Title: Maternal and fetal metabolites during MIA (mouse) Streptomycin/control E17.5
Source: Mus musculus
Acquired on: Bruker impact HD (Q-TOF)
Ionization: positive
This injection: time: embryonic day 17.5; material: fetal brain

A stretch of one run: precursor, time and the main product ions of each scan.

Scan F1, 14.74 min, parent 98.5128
| MZ | I(rel) [%] |
| :-: | :-: |
| 76.0851 | 5 |
| 77.9997 | 7 |
| 86.0062 | 6 |
| 87.0047 | 100 |
| 87.9850 | 2 |
| 88.0053 | 16 |
| 88.9508 | 4 |
| 89.0779 | 4 |
| 94.0104 | 2 |
| 95.0302 | 3 |
| 96.0104 | 96 |
| 97.0099 | 17 |

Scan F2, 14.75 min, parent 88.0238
| MZ | I(rel) [%] |
| :-: | :-: |
| 74.9382 | 15 |
| 76.9909 | 20 |
| 78.0006 | 83 |
| 86.0063 | 100 |

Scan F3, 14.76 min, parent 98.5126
| MZ | I(rel) [%] |
| :-: | :-: |
| 77.9965 | 5 |
| 79.0004 | 3 |
| 86.0053 | 9 |
| 86.9796 | 3 |
| 87.0041 | 89 |
| 88.0058 | 4 |
| 88.0214 | 2 |
| 90.9466 | 6 |
| 91.9471 | 2 |
| 95.0105 | 4 |
| 96.0098 | 100 |
| 97.0110 | 15 |

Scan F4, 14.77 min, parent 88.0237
| MZ | I(rel) [%] |
| :-: | :-: |
| 74.9367 | 21 |
| 77.9994 | 34 |
| 83.0005 | 44 |
| 85.0842 | 22 |
| 86.0051 | 100 |
| 86.0221 | 21 |

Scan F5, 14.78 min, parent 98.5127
| MZ | I(rel) [%] |
| :-: | :-: |
| 77.9977 | 4 |
| 82.9992 | 2 |
| 86.0063 | 8 |
| 86.8883 | 2 |
| 87.0042 | 100 |
| 88.0244 | 4 |
| 88.9501 | 3 |
| 90.9462 | 4 |
| 95.0112 | 14 |
| 96.0102 | 100 |
| 97.0094 | 2 |

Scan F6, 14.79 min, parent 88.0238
| MZ | I(rel) [%] |
| :-: | :-: |
| 78.0024 | 23 |
| 86.0077 | 100 |

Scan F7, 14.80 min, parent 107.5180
| MZ | I(rel) [%] |
| :-: | :-: |
| 81.0319 | 16 |
| 86.0084 | 99 |
| 87.0021 | 61 |
| 95.0115 | 100 |
| 96.0110 | 31 |
| 101.9561 | 15 |

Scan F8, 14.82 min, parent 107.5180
| MZ | I(rel) [%] |
| :-: | :-: |
| 77.0018 | 57 |
| 86.0067 | 99 |
| 87.0050 | 72 |
| 88.9548 | 33 |
| 93.0168 | 13 |
| 95.0111 | 75 |
| 96.0105 | 100 |
| 96.0276 | 37 |
| 97.9519 | 21 |
| 98.0174 | 34 |
| 99.0147 | 35 |

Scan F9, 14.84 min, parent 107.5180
| MZ | I(rel) [%] |
| :-: | :-: |
| 77.0063 | 18 |
| 86.0065 | 100 |
| 87.0059 | 38 |
| 95.0111 | 76 |
| 96.0171 | 11 |
| 97.0161 | 11 |
| 98.0100 | 12 |
| 104.0191 | 56 |
| 105.0155 | 11 |

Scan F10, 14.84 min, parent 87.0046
| MZ | I(rel) [%] |
| :-: | :-: |
| 77.9986 | 16 |
| 87.0042 | 100 |

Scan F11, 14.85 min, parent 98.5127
| MZ | I(rel) [%] |
| :-: | :-: |
| 78.0000 | 8 |
| 86.0072 | 8 |
| 87.0048 | 89 |
| 87.0828 | 2 |
| 88.0034 | 3 |
| 88.0276 | 3 |
| 90.9485 | 7 |
| 96.0101 | 100 |
| 97.0105 | 6 |

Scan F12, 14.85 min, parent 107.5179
| MZ | I(rel) [%] |
| :-: | :-: |
| 86.0068 | 53 |
| 87.0053 | 39 |
| 93.0142 | 14 |
| 95.0112 | 46 |
| 96.0101 | 100 |
| 97.0087 | 12 |
| 98.0170 | 16 |
| 98.9506 | 15 |
| 104.0188 | 20 |
| 105.0107 | 6 |
| 105.0304 | 14 |

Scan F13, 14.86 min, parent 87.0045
| MZ | I(rel) [%] |
| :-: | :-: |
| 81.9979 | 31 |
| 84.5014 | 34 |
| 87.0052 | 100 |

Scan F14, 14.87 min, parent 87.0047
| MZ | I(rel) [%] |
| :-: | :-: |
| 77.0009 | 37 |
| 87.0068 | 100 |

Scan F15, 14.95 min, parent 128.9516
| MZ | I(rel) [%] |
| :-: | :-: |
| 84.0814 | 10 |
| 86.9943 | 12 |
| 90.9501 | 12 |
| 97.0116 | 11 |
| 101.0149 | 8 |
| 107.9534 | 12 |
| 110.9758 | 11 |
| 111.9684 | 34 |
| 114.9711 | 100 |
| 116.9778 | 14 |
| 117.0003 | 12 |
| 118.9399 | 8 |
| 118.9707 | 19 |
| 128.9492 | 40 |

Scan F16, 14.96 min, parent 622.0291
| MZ | I(rel) [%] |
| :-: | :-: |
| 241.9454 | 7 |
| 245.9393 | 13 |
| 246.9194 | 11 |
| 265.9423 | 11 |
| 269.9373 | 7 |
| 287.9489 | 14 |
| 310.0156 | 7 |
| 329.9603 | 9 |
| 331.9530 | 16 |
| 349.9598 | 7 |
| 393.9846 | 10 |
| 475.9812 | 6 |
| 540.0070 | 8 |
| 622.0259 | 100 |

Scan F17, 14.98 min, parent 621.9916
| MZ | I(rel) [%] |
| :-: | :-: |
| 287.9456 | 27 |
| 290.0099 | 14 |
| 393.9747 | 20 |
| 413.9815 | 15 |
| 436.7181 | 16 |
| 439.7110 | 13 |
| 455.9902 | 20 |
| 477.9913 | 14 |
| 494.7526 | 13 |
| 540.0063 | 100 |
| 554.9502 | 14 |
| 554.9942 | 19 |
| 558.0204 | 31 |
| 576.2206 | 15 |

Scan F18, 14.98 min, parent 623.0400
| MZ | I(rel) [%] |
| :-: | :-: |
| 147.9535 | 27 |
| 201.9663 | 25 |
| 243.9398 | 22 |
| 245.9323 | 61 |
| 246.9265 | 39 |
| 247.9368 | 38 |
| 266.9267 | 20 |
| 274.9424 | 37 |
| 285.9503 | 36 |
| 287.9471 | 100 |
| 331.9473 | 23 |
| 393.9807 | 22 |
| 477.9843 | 23 |
| 601.4136 | 22 |
